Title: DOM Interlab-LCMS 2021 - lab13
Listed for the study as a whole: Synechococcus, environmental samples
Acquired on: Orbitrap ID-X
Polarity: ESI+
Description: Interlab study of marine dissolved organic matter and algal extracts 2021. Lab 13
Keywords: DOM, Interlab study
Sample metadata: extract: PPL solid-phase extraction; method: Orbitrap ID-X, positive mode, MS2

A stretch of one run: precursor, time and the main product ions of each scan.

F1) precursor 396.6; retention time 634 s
153.2, 14.65; 209.4, 23.07; 273.5, 22.62; 291.5, 21.36; 301.5, 27.86; 305.4, 24.49; 319.5, 21.56; 347.5, 11.90; 347.5, 100.00; 348.5, 19.82; 361.6, 12.74; 365.6, 17.27; 379.6, 72.41; 380.6, 15.55.

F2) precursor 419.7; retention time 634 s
71.2, 4.01; 125.2, 4.68; 137.2, 100.00; 138.2, 4.01; 327.5, 4.75; 341.5, 3.70; 347.5, 5.26; 387.6, 5.42; 387.6, 29.86; 388.6, 6.24; 419.6, 7.54; 419.6, 13.72; 419.7, 3.48; 419.7, 43.70.

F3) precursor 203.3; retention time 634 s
55.1, 82.13; 67.1, 11.35; 69.1, 11.23; 79.1, 13.21; 81.2, 12.40; 83.2, 40.09; 97.2, 100.00; 107.2, 39.65; 125.2, 94.19; 135.2, 16.65; 153.2, 14.58; 157.3, 9.52; 185.3, 9.92; 203.3, 32.25.

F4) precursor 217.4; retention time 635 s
55.1, 63.38; 67.1, 10.68; 69.1, 8.24; 81.2, 12.08; 83.2, 34.96; 93.2, 8.46; 97.2, 93.60; 107.2, 36.45; 125.2, 100.00; 135.2, 18.91; 153.2, 18.43; 157.3, 9.10; 203.3, 73.44; 217.3, 9.39.

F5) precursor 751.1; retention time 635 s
123.2, 10.09; 173.5, 100.00; 197.3, 8.72; 203.3, 9.50; 272.6, 14.60; 299.1, 9.73; 316.6, 16.86; 322.6, 18.10; 391.5, 12.04; 628.5, 9.23; 719.1, 10.78; 734.1, 12.71; 751.0, 12.08; 751.2, 10.52.

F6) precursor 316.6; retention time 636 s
70.1, 3.41; 71.2, 5.44; 85.2, 2.89; 88.2, 10.28; 106.2, 22.66; 316.6, 1.32; 316.6, 100.00.

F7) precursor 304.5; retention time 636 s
81.2, 18.52; 85.1, 28.93; 111.2, 16.65; 113.2, 18.73; 135.3, 18.31; 139.2, 18.02; 159.3, 53.37; 177.3, 100.00; 205.3, 19.49; 209.4, 88.04; 223.4, 47.75; 237.4, 16.81; 255.4, 50.39; 304.6, 57.28.

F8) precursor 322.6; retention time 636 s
81.2, 5.62; 86.2, 25.85; 93.2, 2.78; 95.2, 3.64; 109.2, 2.97; 149.2, 2.77; 196.4, 23.82; 245.4, 4.10; 263.4, 3.92; 273.5, 5.89; 291.4, 2.91; 291.5, 2.63; 305.5, 3.09; 322.6, 100.00.

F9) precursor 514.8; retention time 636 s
173.5, 32.59; 345.5, 28.52; 355.5, 31.13; 373.5, 38.38; 387.6, 37.62; 405.6, 42.14; 415.6, 37.30; 433.6, 64.31; 447.6, 57.13; 465.6, 45.48; 465.7, 100.00; 466.7, 51.81; 479.7, 46.00; 497.7, 29.91.

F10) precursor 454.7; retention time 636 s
285.4, 36.38; 327.5, 40.53; 331.5, 25.93; 345.5, 61.72; 355.5, 27.71; 359.5, 47.73; 363.5, 31.27; 373.5, 50.34; 377.6, 43.46; 387.6, 65.33; 405.6, 30.79; 405.6, 100.00; 419.6, 53.47; 437.7, 66.60.

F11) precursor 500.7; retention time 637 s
313.5, 35.28; 341.5, 30.20; 359.5, 28.15; 373.5, 31.30; 391.6, 41.99; 401.6, 30.57; 401.6, 27.47; 419.6, 56.88; 433.6, 40.75; 433.7, 32.74; 451.6, 100.00; 451.7, 28.61; 452.6, 44.29; 465.7, 35.30.

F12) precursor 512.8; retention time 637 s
343.5, 30.47; 371.5, 32.71; 385.5, 35.55; 403.6, 47.85; 431.6, 42.36; 435.6, 27.91; 445.6, 37.52; 445.7, 36.96; 463.7, 100.00; 463.7, 47.36; 464.7, 44.17; 477.7, 35.79; 477.7, 31.93; 495.7, 27.27.

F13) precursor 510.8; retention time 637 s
173.5, 44.48; 383.6, 46.17; 401.6, 43.14; 401.6, 49.56; 429.6, 35.13; 433.6, 34.94; 443.6, 68.07; 461.6, 90.48; 461.7, 100.00; 462.6, 43.46; 462.7, 42.75; 475.7, 63.09; 493.7, 37.23; 493.7, 64.11.

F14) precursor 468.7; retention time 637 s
327.5, 37.70; 341.5, 52.69; 359.5, 38.53; 359.5, 48.00; 373.6, 49.22; 387.5, 40.06; 387.6, 60.01; 391.6, 41.36; 401.6, 70.70; 419.6, 60.01; 419.6, 100.00; 433.7, 52.39; 451.6, 41.60; 451.7, 67.53.

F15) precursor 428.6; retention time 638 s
273.3, 3.59; 287.4, 1.91; 288.4, 3.79; 289.4, 3.65; 301.4, 1.61; 316.4, 6.53; 319.5, 2.23; 347.5, 2.67; 361.5, 1.62; 372.5, 23.58; 373.5, 4.23; 379.6, 4.02; 411.6, 1.61; 428.6, 100.00.

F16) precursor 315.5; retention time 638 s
81.2, 50.29; 88.2, 36.89; 95.2, 50.68; 106.2, 100.00; 109.2, 64.45; 127.2, 65.53; 149.2, 48.29; 149.2, 33.84; 173.5, 53.27; 247.4, 34.96; 255.4, 35.47; 265.4, 35.21; 315.5, 53.61; 315.6, 38.94.

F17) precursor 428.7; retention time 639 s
273.3, 3.39; 287.4, 2.80; 288.4, 3.29; 289.4, 3.58; 301.4, 2.97; 316.4, 7.37; 319.5, 3.40; 333.5, 2.50; 347.5, 4.21; 372.5, 21.92; 373.5, 3.56; 379.6, 6.82; 411.6, 2.63; 428.6, 100.00.

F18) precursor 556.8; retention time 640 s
173.5, 73.34; 429.6, 32.98; 443.6, 30.54; 447.6, 32.69; 457.6, 37.21; 461.6, 31.25; 475.7, 51.37; 489.7, 53.08; 489.7, 31.86; 507.7, 76.46; 507.7, 100.00; 508.7, 37.30; 521.8, 54.39; 539.8, 33.01.

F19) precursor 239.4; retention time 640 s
57.1, 31.54; 81.2, 23.57; 93.2, 21.91; 95.1, 41.33; 95.2, 28.20; 97.2, 21.20; 119.2, 21.58; 121.2, 19.15; 161.3, 25.59; 179.3, 35.72; 207.3, 42.68; 211.4, 26.27; 221.4, 63.48; 239.4, 100.00.

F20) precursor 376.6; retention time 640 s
171.3, 5.73; 209.3, 4.53; 243.4, 8.46; 285.4, 4.26; 292.5, 7.02; 293.5, 7.49; 299.5, 4.56; 302.5, 13.51; 317.5, 4.22; 327.5, 4.33; 345.5, 5.72; 359.5, 4.41; 376.6, 100.00; 376.7, 4.57.

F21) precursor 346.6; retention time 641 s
81.2, 24.28; 109.2, 30.76; 125.2, 23.56; 127.2, 42.11; 137.2, 100.00; 155.2, 62.30; 173.3, 81.59; 287.4, 23.89; 297.5, 24.62; 315.5, 27.05; 315.5, 79.39; 329.5, 21.61; 346.6, 48.61; 346.7, 27.34.

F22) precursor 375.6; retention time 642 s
81.2, 36.55; 107.2, 33.57; 109.2, 37.74; 123.2, 32.52; 151.2, 43.12; 167.2, 41.24; 255.4, 34.64; 283.4, 56.10; 297.4, 37.30; 315.5, 57.62; 327.5, 36.35; 343.5, 61.23; 375.6, 100.00; 375.6, 52.39.

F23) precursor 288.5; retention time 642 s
57.1, 8.48; 95.2, 3.56; 121.2, 5.84; 139.2, 6.26; 173.5, 5.48; 175.3, 7.01; 193.4, 3.23; 211.4, 37.67; 221.4, 8.23; 239.4, 100.00; 240.4, 5.22; 288.6, 7.64; 288.6, 17.18.

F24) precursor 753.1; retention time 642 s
135.2, 11.87; 163.2, 10.73; 173.5, 100.00; 187.3, 14.20; 196.4, 34.01; 270.6, 11.62; 273.5, 10.78; 296.6, 11.72; 319.5, 10.93; 674.5, 10.11; 685.9, 10.87; 701.7, 9.97; 736.0, 10.33; 753.1, 24.29.

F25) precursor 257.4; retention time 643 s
81.2, 11.74; 95.2, 14.11; 105.2, 11.46; 119.2, 14.38; 123.2, 10.19; 147.3, 15.04; 161.3, 46.31; 179.3, 59.23; 189.3, 27.56; 207.3, 100.00; 216.3, 9.24; 225.4, 10.75; 239.4, 31.76; 243.4, 9.20.

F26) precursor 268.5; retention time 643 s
57.1, 9.28; 81.2, 9.80; 95.2, 12.84; 107.2, 8.45; 109.2, 7.29; 121.2, 8.38; 149.2, 8.04; 177.3, 9.53; 191.3, 8.32; 208.4, 17.46; 209.4, 7.47; 219.4, 10.39; 237.4, 15.65; 268.5, 100.00.

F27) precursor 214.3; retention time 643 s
57.1, 32.64; 71.2, 18.49; 102.1, 100.00; 214.3, 51.12; 214.5, 4.24.

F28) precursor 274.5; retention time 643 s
119.2, 9.87; 147.3, 10.63; 161.3, 31.15; 173.5, 7.55; 179.3, 46.14; 189.3, 20.80; 207.3, 100.00; 211.4, 7.86; 225.4, 13.61; 239.4, 55.66; 243.4, 22.41; 257.4, 13.27; 274.5, 65.23; 274.5, 62.11.

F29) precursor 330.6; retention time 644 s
81.2, 40.41; 95.2, 53.56; 109.2, 40.14; 121.2, 39.77; 135.3, 28.20; 139.2, 39.09; 191.3, 30.42; 201.4, 76.07; 219.4, 79.15; 237.4, 49.49; 251.4, 100.00; 265.4, 49.12; 273.4, 31.86; 297.5, 31.86.

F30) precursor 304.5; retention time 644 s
91.1, 8.79; 113.2, 5.81; 136.2, 6.02; 153.3, 30.32; 159.3, 5.88; 177.3, 12.82; 187.3, 6.60; 195.3, 7.29; 205.3, 23.80; 223.4, 28.42; 241.4, 100.00; 242.4, 5.79; 255.4, 38.65; 304.6, 19.69.
